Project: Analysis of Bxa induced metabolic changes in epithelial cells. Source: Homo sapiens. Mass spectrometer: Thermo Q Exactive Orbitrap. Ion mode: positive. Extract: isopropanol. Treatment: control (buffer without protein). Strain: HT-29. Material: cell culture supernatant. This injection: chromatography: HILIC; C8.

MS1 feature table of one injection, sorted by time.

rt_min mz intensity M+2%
7.33 791.529 3.9e4 -
7.33 725.051 2.0e4 -
7.33 711.542 6.1e4 13
7.34 135.003 5.2e4 -
7.35 158.960 5.1e4 -
7.35 158.969 2.7e4 -
7.36 159.967 1.6e5 -
7.36 216.923 3.9e4 -
7.36 771.353 1.1e5 -
7.36 635.378 3.5e4 -
7.36 540.890 2.3e4 -
7.36 472.903 2.0e4 -
7.37 185.115 1.5e5 -
7.37 236.072 1.1e5 -
7.37 70.542 7.7e4 -
7.37 70.542 6.7e4 -
7.37 600.883 6.0e4 -
7.37 78.096 5.5e4 -
7.37 296.943 4.9e4 -
7.37 78.096 4.7e4 -
7.37 85.650 4.0e4 -
7.37 85.651 3.3e4 -
7.37 697.526 2.5e4 -
7.37 228.018 2.5e4 -
7.37 225.892 2.5e4 -
7.37 737.359 1.2e5 -
7.37 669.372 8.4e4 -
7.37 227.160 2.6e4 -
7.37 406.953 2.4e4 -
7.38 669.873 3.1e4 -
7.38 173.454 2.0e4 -
7.38 500.906 1.8e5 -
7.38 270.978 1.0e5 -
7.38 135.003 6.8e4 -
7.38 474.941 2.7e4 -
7.38 226.742 2.7e4 -
7.38 608.877 2.4e4 -
7.39 703.366 9.6e4 -
7.41 498.884 2.8e4 -
7.41 158.960 5.4e4 -
7.41 90.979 3.3e4 -
7.41 90.974 1.9e4 -
7.43 226.961 8.0e4 -
7.43 158.967 4.3e4 -
7.44 226.958 1.9e5 -
7.44 74.096 4.6e4 -
7.44 430.932 4.4e4 -
7.44 192.063 4.3e4 -
7.46 172.094 6.3e4 -
7.46 250.178 3.6e4 -
7.46 451.216 2.5e4 -
7.47 102.128 2.0e5 -
7.47 176.066 1.8e5 -
7.47 198.185 1.5e5 -
7.47 226.945 8.7e4 -
7.47 74.096 6.9e4 -
7.47 377.080 4.6e4 -
7.47 289.090 3.5e4 -
7.47 445.067 2.6e4 -
7.47 284.134 2.3e4 -
7.47 446.260 2.1e4 -
7.47 333.116 7.9e4 25
7.47 328.161 7.9e4 -
7.47 355.098 3.7e4 -
7.47 165.113 2.2e4 -
7.48 489.094 1.6e5 -
7.48 421.106 1.5e5 -
7.48 605.015 1.1e5 -
7.48 673.002 6.2e4 -
7.48 490.286 3.6e4 -
7.48 202.180 3.4e4 -
7.48 495.242 3.0e4 -
7.48 283.127 2.1e4 -
7.48 537.027 2.0e5 3
7.48 377.142 1.3e5 -
7.48 196.170 1.3e5 -
7.48 372.187 1.3e5 -
7.48 399.124 6.5e4 -
7.48 740.990 4.0e4 -
7.48 557.081 3.8e4 -
7.48 274.201 2.9e4 -
7.49 421.169 1.3e5 -
7.49 401.052 7.0e4 -
7.49 465.133 6.1e4 -
7.49 533.120 4.1e4 -
7.49 261.145 3.9e4 -
7.49 539.268 1.9e4 -
7.50 86.096 2.1e5 -
7.50 416.213 1.2e5 -
7.50 174.124 1.1e5 -
7.50 441.097 4.7e4 -
7.50 443.151 4.5e4 -
7.50 509.085 2.9e4 -
7.50 534.313 2.6e4 -
7.50 329.146 1.5e5 -
7.50 351.128 1.5e5 -
7.50 254.111 1.5e5 -
7.50 373.110 8.1e4 -
7.50 460.239 7.6e4 -
7.50 465.195 5.6e4 -
7.50 676.088 3.1e4 -
7.50 487.177 2.6e4 -
7.50 744.076 2.3e4 -
7.51 569.975 1.8e5 3
7.51 637.963 1.1e5 -
7.51 705.950 7.9e4 -
7.51 773.937 4.8e4 -
7.51 608.101 4.3e4 -
7.51 540.113 2.7e4 -
7.51 709.036 7.0e4 -
7.51 777.023 4.2e4 -
7.51 141.066 2.5e4 -
7.52 641.049 1.3e5 -
7.52 232.129 2.5e4 -
7.53 712.122 1.1e5 5
7.53 780.109 5.6e4 -
7.53 749.202 5.3e4 -
7.53 679.671 4.6e4 -
7.53 713.665 3.4e4 -
7.53 611.684 3.3e4 -
7.53 747.659 2.3e4 -
7.54 715.208 1.7e5 4
7.54 647.221 1.3e5 4
7.54 783.195 9.4e4 -
7.54 645.678 4.6e4 -
7.54 681.214 4.6e4 -
7.54 786.281 4.1e4 -
7.54 784.738 3.5e4 -
7.54 715.710 2.6e4 -
7.54 750.745 2.4e4 -
7.54 716.751 2.4e4 -
7.54 163.047 2.3e4 -
7.54 749.703 2.2e4 -
7.54 678.128 2.1e4 -
7.54 440.172 9.0e4 -
7.54 579.233 2.1e4 -
7.55 584.197 3.1e4 -
7.56 309.162 7.7e4 -
7.56 445.137 4.7e4 -
7.56 238.088 3.6e4 -
7.56 652.185 2.8e4 -
7.56 723.258 2.2e4 -
7.56 628.326 2.1e4 -
7.56 306.075 1.4e5 -
7.56 377.149 4.9e4 -
7.56 513.124 3.4e4 -
7.56 516.210 3.0e4 -
7.56 606.344 2.4e4 -
7.56 581.111 2.2e4 -
7.57 315.127 2.8e4 -
7.57 442.051 2.6e4 -
7.57 374.063 2.4e4 -
7.58 152.071 1.6e5 -
7.58 165.113 2.4e4 -
7.59 148.097 4.0e4 -
7.59 192.061 3.4e4 -
7.59 399.251 1.9e4 -
7.59 171.084 1.8e5 -
7.59 150.058 4.2e4 -
7.59 134.117 2.3e4 -
7.59 383.115 2.3e4 -
7.59 228.196 2.1e4 -
7.60 260.186 1.6e5 18
7.60 166.086 7.7e4 -
7.60 162.076 5.9e4 -
7.61 118.122 9.3e4 -
7.61 102.128 7.0e4 -
7.61 226.958 2.6e4 -
7.61 526.432 2.0e4 -
7.62 152.071 2.1e5 -
7.62 614.341 5.2e4 -
7.62 363.930 3.5e4 -
7.62 104.071 3.1e4 -
7.62 144.065 2.4e4 -
7.62 524.372 2.0e5 5
7.62 546.354 1.1e5 5
7.62 158.027 7.1e4 -
7.62 216.085 5.2e4 -
7.62 100.112 2.3e4 -
7.62 192.063 2.2e4 -
7.63 702.864 1.2e5 -
7.63 250.178 3.6e4 -
7.63 552.403 3.5e4 -
7.63 134.060 2.6e4 -
7.63 83.060 2.2e4 -
7.63 634.877 1.6e5 -
7.63 770.851 8.5e4 -
7.63 144.982 7.5e4 -
7.63 566.455 4.1e4 -
7.63 300.905 2.1e4 -
7.63 322.887 2.1e4 -
7.63 482.406 2.0e4 -
7.64 294.155 3.0e4 -
7.64 194.154 2.7e4 -
7.64 588.437 2.0e4 -
7.64 172.094 1.8e5 -
7.64 146.980 3.2e4 -
7.64 232.917 3.0e4 -
7.64 317.325 2.1e4 -
7.65 74.096 9.8e4 -
7.65 164.930 5.5e4 -
7.65 353.117 3.5e4 -
7.65 120.081 3.2e4 -
7.65 202.078 3.0e4 -
7.65 142.948 2.6e4 -
7.66 553.944 3.2e4 -
7.66 171.186 3.1e4 -
7.66 514.876 8.3e4 -
7.66 349.981 8.3e4 -
7.66 417.969 7.7e4 -
7.66 485.956 5.9e4 -
7.66 582.863 5.3e4 -
7.66 544.338 4.8e4 -
7.66 650.850 2.8e4 -
7.66 621.931 2.4e4 -
7.66 391.285 2.3e4 -
7.66 718.838 2.0e4 -
7.67 378.901 1.7e5 7
7.67 446.888 1.5e5 8
7.67 310.913 1.3e5 -
7.67 522.356 1.0e5 -
7.67 313.999 6.1e4 -
7.67 550.387 4.4e4 -
7.67 501.930 4.3e4 -
7.67 247.129 4.2e4 -
7.67 272.186 3.7e4 -
7.67 569.918 2.8e4 -
7.67 572.370 2.3e4 -
7.67 383.042 2.2e4 -
7.67 666.824 2.0e4 -
7.67 300.004 1.9e4 -
7.67 174.938 1.5e5 -
7.67 365.955 9.8e4 -
7.67 84.044 9.3e4 -
7.67 106.951 8.7e4 -
7.67 433.943 8.4e4 -
7.67 530.849 5.6e4 -
7.67 361.060 3.1e4 -
7.67 598.837 2.8e4 -
7.67 538.387 2.6e4 -
7.67 180.904 2.5e4 -
7.67 585.892 2.3e4 -
7.68 394.875 1.7e5 12
7.68 462.862 1.2e5 -
7.68 178.024 8.6e4 -
7.68 449.917 8.6e4 -
7.68 546.823 5.8e4 -
7.68 517.904 4.1e4 -
7.68 614.811 3.7e4 -
7.68 377.034 3.3e4 -
7.68 399.016 3.0e4 -
7.68 480.345 2.2e4 -
7.68 588.343 2.1e4 -
7.68 326.887 1.7e5 -
7.68 478.836 1.4e5 22
7.68 381.929 1.1e5 -
7.68 465.891 8.5e4 -
7.68 533.878 5.2e4 -
7.68 630.785 3.5e4 -
7.68 156.042 3.0e4 -
7.68 414.990 3.0e4 -
7.68 617.839 2.7e4 -
7.68 328.885 2.6e4 -
7.68 601.866 2.4e4 -
7.69 397.903 1.2e5 20
7.69 562.797 6.9e4 -
7.69 646.759 4.9e4 -
7.69 549.852 4.3e4 -
7.69 196.878 2.9e4 -
7.69 393.008 2.9e4 -
7.69 633.814 2.6e4 -
7.69 430.964 2.2e4 -
7.69 714.746 1.9e4 -
7.70 494.810 1.9e5 25
7.70 413.877 1.0e5 -
7.70 578.771 9.2e4 34
7.70 481.865 8.8e4 -
7.70 497.839 6.8e4 29
7.70 565.826 4.8e4 -
7.70 483.863 2.6e4 -
7.70 730.720 2.3e4 -
7.70 345.890 1.7e5 26
7.70 662.733 5.6e4 -
7.70 581.800 3.4e4 -
7.70 415.875 3.2e4 -
7.70 649.787 3.0e4 -
7.70 513.813 2.9e4 -
7.70 746.694 2.9e4 -
7.70 278.870 2.5e4 -
7.70 174.896 2.1e4 -
7.70 664.731 2.0e4 -
7.71 594.745 1.2e5 38
7.71 193.998 1.1e5 -
7.71 610.719 9.4e4 -
7.71 678.707 6.1e4 -
7.71 694.681 4.3e4 -
7.71 429.851 4.3e4 -
7.71 762.668 3.2e4 -
7.71 201.089 3.2e4 -
7.71 418.943 2.8e4 -
7.71 680.705 2.7e4 -
7.71 570.356 2.6e4 -
7.71 568.340 2.3e4 -
7.71 696.679 2.3e4 -
7.71 764.666 1.9e4 -
7.71 486.930 1.9e4 -
7.71 458.771 2.0e5 40
7.71 542.732 1.1e5 -
7.71 374.809 1.1e5 -
7.71 544.730 5.7e4 -
7.71 212.852 5.4e4 -
7.71 294.844 5.1e4 -
7.71 612.717 4.7e4 -
7.71 376.807 3.8e4 -
7.71 626.693 3.5e4 -
7.71 365.013 2.5e4 -
7.71 210.882 2.1e4 -
7.71 380.987 2.1e4 -
7.71 767.733 2.0e4 -
7.71 778.642 2.0e4 -
7.71 530.754 1.9e4 -
7.72 252.046 4.7e4 -
7.72 402.969 4.1e4 -
7.72 685.770 2.2e4 -
7.72 515.849 1.9e5 35
7.72 447.862 1.7e5 33
7.72 499.876 1.3e5 -
7.72 599.811 1.1e5 42
7.72 531.823 9.2e4 46
7.72 583.837 8.0e4 37
7.72 615.785 5.5e4 -
7.72 667.798 4.7e4 -
7.72 567.863 4.3e4 -
7.72 683.772 4.1e4 -
7.72 501.874 4.0e4 -
7.72 606.296 3.3e4 -
7.72 651.824 3.0e4 -
7.72 617.783 2.7e4 -
7.72 751.759 2.3e4 -
7.72 669.797 1.9e4 -
7.73 672.864 4.5e4 -
7.73 608.312 4.5e4 -
7.73 199.973 2.4e4 -
7.73 740.851 2.0e4 -
7.74 646.289 1.0e5 16
7.74 520.915 7.1e4 35
7.74 588.902 7.0e4 44
7.74 604.876 3.4e4 -
7.74 151.951 2.2e4 -
7.74 593.968 2.2e4 -
7.74 504.941 1.8e5 23
7.74 415.914 1.8e5 20
7.74 436.953 1.7e5 28
7.74 572.928 6.6e4 32
7.74 630.315 4.5e4 -
7.74 656.890 4.1e4 -
7.75 483.902 6.3e4 -
7.75 577.994 6.0e4 32
7.75 719.342 5.7e4 -
7.75 510.006 5.7e4 -
7.75 640.916 3.4e4 -
7.75 661.955 2.9e4 -
7.75 729.942 2.3e4 -
7.75 651.046 2.2e4 -
7.75 488.967 1.4e5 17
7.75 494.032 1.2e5 17
7.75 546.354 9.7e4 -
7.75 478.058 9.6e4 10
7.75 562.020 7.0e4 21
7.75 556.954 4.6e4 -
7.75 645.981 3.7e4 32
7.75 703.368 3.4e4 -
7.75 551.889 2.0e4 -
7.76 399.940 6.9e4 -
7.76 472.993 6.6e4 19
7.76 546.046 3.7e4 -
7.76 630.007 2.9e4 -
7.76 635.073 2.8e4 -
7.76 540.981 2.0e4 -
7.76 713.968 1.9e4 -
7.76 247.991 1.2e5 6
7.76 389.031 1.1e5 -
7.76 582.296 6.7e4 -
7.76 584.312 4.2e4 -
7.76 325.089 2.9e4 -
7.76 467.928 2.4e4 -
7.76 195.984 2.3e4 -
7.77 315.979 1.7e5 7
7.77 305.070 6.5e4 -
7.77 462.084 4.0e4 -
7.78 406.964 6.6e4 23
7.78 644.273 5.9e4 11
7.78 717.326 5.0e4 -
7.78 490.925 2.5e4 -
7.78 457.019 2.2e4 -
7.78 383.966 2.0e4 -
7.78 338.976 9.0e4 -
7.78 701.352 5.5e4 -
7.78 265.923 4.4e4 -
7.78 474.951 3.8e4 -
